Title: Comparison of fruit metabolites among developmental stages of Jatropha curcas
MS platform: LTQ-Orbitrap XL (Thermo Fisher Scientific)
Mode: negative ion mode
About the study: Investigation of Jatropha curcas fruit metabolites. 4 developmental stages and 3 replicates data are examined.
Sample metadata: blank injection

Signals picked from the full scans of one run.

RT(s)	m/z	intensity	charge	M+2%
2007	447.250	3.1e4	-	-
2007	357.246	3.0e4	-	-
2008	396.103	6.1e4	-	-
2008	394.975	5.4e4	-	-
2008	162.839	5.3e4	-	-
2008	220.966	5.1e4	-	-
2008	700.209	5.0e4	-	-
2008	345.085	3.2e4	-	-
2010	1181.435	5.5e4	-	-
2010	706.354	4.5e4	-	-
2010	198.958	3.3e4	-	-
2010	462.909	2.9e4	-	-
2012	344.978	6.3e4	-	-
2012	338.132	6.3e4	-	-
2012	866.298	5.5e4	-	-
2014	576.913	4.7e4	-	-
2014	829.317	4.5e4	-	-
2014	786.444	4.3e4	-	-
2014	422.257	3.9e4	-	-
2014	425.238	3.6e4	-	-
2016	470.259	5.1e4	-	-
2017	347.225	6.1e4	-	-
2017	441.071	5.5e4	-	-
2017	679.399	3.7e4	-	-
2017	576.811	3.5e4	-	-
2017	180.989	3.3e4	-	-
2017	943.312	2.9e4	-	-
2019	576.894	5.9e4	-	-
2019	1137.656	4.1e4	-	-
2019	235.926	3.6e4	-	-
2021	402.152	4.7e4	-	-
2021	333.210	4.0e4	-	-
2021	494.122	3.7e4	-	-
2021	140.986	3.1e4	-	-
2023	1041.609	4.0e4	-	-
2024	676.117	4.2e4	-	-
2024	412.965	3.3e4	-	-
2026	188.712	5.4e4	-	-
2026	478.059	4.7e4	-	-
2026	447.250	3.1e4	-	-
